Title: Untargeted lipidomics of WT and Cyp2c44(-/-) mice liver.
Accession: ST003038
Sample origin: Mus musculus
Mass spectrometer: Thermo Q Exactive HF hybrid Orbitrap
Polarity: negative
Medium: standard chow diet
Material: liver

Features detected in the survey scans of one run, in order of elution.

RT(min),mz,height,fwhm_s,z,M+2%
5.17,978.5210,9.8e4,15,-,-
5.19,1087.6953,1.1e6,5,-,-
5.19,442.2970,6.4e5,5,1,-
5.19,506.3248,3.9e5,5,-,-
5.19,556.3180,3.4e5,5,-,-
5.19,611.4164,1.3e5,79,-,-
5.19,471.3701,1.2e5,20,-,-
5.19,595.4212,1.1e5,36,-,-
5.19,641.4627,1.1e5,18,-,-
5.19,454.3620,9.9e4,12,-,-
5.21,416.2809,8.0e5,5,-,-
5.21,319.2281,2.6e5,6,-,-
5.23,537.2167,1.2e6,5,-,-
5.23,543.4727,1.0e6,5,-,-
5.23,300.9605,3.0e5,4,-,-
5.23,637.4685,1.1e5,14,-,-
5.25,540.5732,1.3e6,7,-,-
5.25,470.3483,1.3e6,7,1,-
5.25,336.2551,9.4e5,5,1,-
5.25,965.6823,4.0e5,5,-,-
5.25,258.9161,3.2e5,5,-,-
5.25,584.3553,2.7e5,5,-,-
5.25,510.2843,2.4e5,7,-,-
5.25,1025.6351,2.1e5,5,-,-
5.25,258.9245,2.0e5,4,-,-
5.25,259.1673,2.0e5,4,-,-
5.25,557.3211,1.8e5,9,-,-
5.25,513.3809,1.4e5,11,-,-
5.25,599.4536,1.1e5,13,-,-
5.26,968.6157,5.1e5,4,-,-
5.26,1103.6504,3.2e5,7,1,-
5.26,398.2702,2.7e5,5,-,-
5.26,665.4648,1.2e5,10,-,-
5.26,654.3081,1.2e5,7,-,-
5.26,282.2523,1.2e5,30,-,-
5.26,498.3893,9.2e4,15,-,-
5.28,528.3106,1.5e6,6,1,-
5.28,432.3334,6.2e5,7,1,-
5.28,624.2910,1.7e5,8,-,-
5.28,493.3544,1.2e5,25,-,-
5.30,395.3168,8.8e5,7,1,-
5.30,656.3786,4.5e5,5,1,-
5.30,423.3124,2.0e5,8,-,-
5.30,1119.6835,1.9e5,7,1,-
5.30,567.3902,1.5e5,29,-,-
5.32,275.2018,1.5e6,5,1,-
5.32,485.3368,6.7e5,5,-,-
5.32,413.3278,6.3e5,6,1,-
5.32,642.3608,6.1e5,6,1,-
5.32,467.3385,3.1e5,8,-,-
5.32,510.3872,1.5e5,8,-,-
5.32,399.3485,1.5e5,9,-,-
5.32,477.2357,1.1e5,6,-,-
5.32,543.3915,1.0e5,13,-,-
5.32,695.4749,1.0e5,5,-,-
5.32,524.2782,9.8e4,22,-,-
5.32,509.3486,9.6e4,5,-,-
5.34,712.4048,1.2e6,6,1,-
5.34,407.3170,1.1e6,6,1,-
5.34,439.3430,7.6e5,9,1,-
5.34,341.3066,4.9e5,5,-,-
5.34,285.2437,2.2e5,6,-,-
5.34,375.1274,2.1e5,5,-,-
5.34,263.1136,9.6e4,24,-,-
5.36,931.5805,7.0e5,5,1,-
5.36,726.4201,6.1e5,6,1,-
5.36,927.5464,2.5e5,5,-,-
5.36,1010.5117,2.4e5,6,1,-
5.36,487.2914,2.2e5,14,-,-
5.36,488.3583,1.9e5,9,-,-
5.36,1400.8947,1.7e5,5,1,-
5.36,536.2407,1.6e5,8,-,-
5.38,1358.8494,1.4e6,3,1,-
5.38,520.2655,9.5e5,7,1,-
5.38,552.2051,3.2e5,6,-,-
5.38,256.2365,1.2e5,7,-,-
5.40,1426.9142,5.7e5,6,1,37
5.40,392.2808,1.9e5,4,-,-
5.40,502.2943,1.4e5,6,-,-
5.40,685.4133,9.5e4,21,-,-
5.42,572.3833,1.0e6,6,-,-
5.42,449.8935,8.5e5,8,-,-
5.42,634.3727,5.4e5,5,-,-
5.42,409.3086,5.1e5,6,-,-
5.42,466.2933,3.6e5,7,-,-
5.42,1094.7395,3.2e5,5,-,-
5.42,1000.6463,1.6e5,13,-,-
5.42,371.3169,1.2e5,8,-,-
5.42,514.3748,1.2e5,8,-,-
5.44,638.3674,1.5e6,8,1,9
5.44,506.3257,5.9e5,6,1,-
5.44,319.2284,4.3e5,6,-,-
5.44,556.3177,4.2e5,6,-,-
5.44,554.3455,2.1e5,7,-,-
5.44,568.3269,2.0e5,6,-,-
5.44,989.5840,1.3e5,5,-,-
5.46,528.3098,8.1e5,6,-,-
5.46,554.3087,6.5e5,7,1,-
5.46,634.3343,6.3e5,6,1,-
5.46,447.2764,5.6e5,4,-,-
5.46,437.2481,4.4e5,5,-,-
5.46,922.4577,4.0e5,20,1,-
5.46,438.3671,1.6e5,9,-,-
5.46,682.3940,1.4e5,6,-,-
5.46,283.2283,1.4e5,9,-,-
5.46,325.2755,1.1e5,7,-,-
5.46,298.2475,9.3e4,12,-,-
5.46,625.3938,9.3e4,9,-,-
5.48,650.3676,4.9e5,7,-,-
5.48,470.3580,9.9e4,6,-,-
5.50,368.2809,6.7e5,5,-,-
5.50,342.2653,3.5e5,5,-,-
5.50,684.4091,1.9e5,21,-,-
5.50,738.4212,1.9e5,6,-,-
5.50,668.3788,1.7e5,5,-,-
5.50,948.4740,1.3e5,22,1,-
5.50,698.4248,1.2e5,9,-,-
5.50,257.2126,1.1e5,9,-,-
5.50,440.3828,9.9e4,23,-,-
5.51,423.3487,6.0e5,6,1,-
5.51,564.3314,2.0e5,5,-,-
5.54,458.2743,1.3e6,5,1,-
5.54,350.2708,1.1e6,5,-,-
5.54,752.4360,7.6e5,7,1,19
5.54,384.2586,3.8e5,5,-,-
5.54,484.3303,3.5e5,6,-,-
5.54,857.4298,2.0e5,6,-,-
5.54,620.3578,1.2e5,12,-,-
5.56,931.5813,6.4e5,7,1,16
5.56,1436.8971,5.8e5,5,1,-
5.56,550.3161,5.8e5,8,1,-
5.56,546.3193,4.9e5,6,-,-
5.56,964.6412,3.5e5,5,-,-
5.56,417.2865,3.0e5,6,-,-
5.56,979.5776,2.9e5,7,1,-
5.56,592.2895,1.6e5,5,-,-
5.56,562.2544,1.6e5,8,-,-
5.56,373.2604,1.3e5,5,-,-
5.57,504.3101,1.2e6,6,1,-
5.57,546.2818,1.1e6,9,1,-
5.57,421.3333,5.3e5,8,1,-
5.57,321.2443,4.2e5,8,-,-
5.57,999.6441,2.6e5,9,-,-
5.57,479.3299,2.1e5,6,-,-
5.57,578.2178,2.0e5,6,-,-
5.57,425.2908,1.3e5,5,-,-
5.59,584.3569,1.0e6,5,1,-
5.59,599.3207,6.6e5,6,-,-
5.59,651.4450,3.0e5,6,-,-
5.61,562.3150,1.5e6,7,1,-
5.61,353.3069,9.2e5,6,1,-
5.61,580.3262,3.6e5,6,1,-
5.61,666.3625,3.3e5,8,1,-
5.61,492.3101,2.2e5,10,-,-
5.63,463.2839,1.2e6,5,1,-
5.63,650.3678,8.8e5,6,1,-
5.63,652.3832,4.2e5,8,-,-
5.63,680.4140,1.1e5,5,1,-
5.63,614.2679,9.9e4,9,-,-
5.65,339.2337,7.2e5,5,-,-
5.65,557.3631,4.5e5,5,1,-
5.65,251.2020,4.3e5,5,-,-
5.65,351.1280,3.5e5,6,-,-
5.65,668.3786,2.2e5,5,-,-
5.65,396.1250,1.7e5,5,-,-
5.65,588.3314,1.1e5,5,-,-
5.67,413.2468,9.2e5,5,-,-
5.67,423.2758,5.1e5,9,-,-
5.67,680.3780,1.4e5,7,-,-
5.69,666.3980,4.8e5,7,1,-
5.69,676.4199,3.3e5,6,-,-
5.71,355.3224,8.0e5,7,-,-
5.71,496.3050,4.7e5,6,-,-
5.73,509.3852,1.2e6,8,1,-
5.73,411.3488,1.1e6,8,-,-
5.73,385.2604,8.8e5,4,-,-
5.73,576.3305,7.5e5,8,-,-
5.73,375.1668,6.6e5,6,-,-
5.73,541.4118,6.6e5,8,1,-
5.73,451.3435,5.7e5,12,-,-
5.73,479.3745,5.7e5,8,-,-
5.73,446.1406,5.2e5,5,-,-
5.73,319.2281,5.0e5,4,-,-
5.73,579.4270,4.5e5,9,1,-
5.73,596.3570,4.3e5,23,1,-
5.73,546.3198,4.1e5,4,-,-
5.73,599.4523,4.0e5,6,-,-
5.73,467.3378,3.8e5,8,-,-
5.73,311.2235,3.7e5,9,-,-
5.73,555.3890,3.5e5,9,-,-
5.73,511.3667,3.4e5,9,-,-
5.73,453.3959,3.3e5,9,-,-
5.73,555.4268,3.2e5,9,-,-
5.73,613.4315,3.2e5,6,-,-
5.73,611.4171,3.1e5,6,-,-
5.73,445.2453,3.0e5,6,-,-
5.73,389.2835,2.9e5,8,-,-
5.73,622.3722,2.6e5,13,-,-
5.73,599.4166,2.6e5,9,-,-
5.73,377.1823,2.5e5,6,-,-
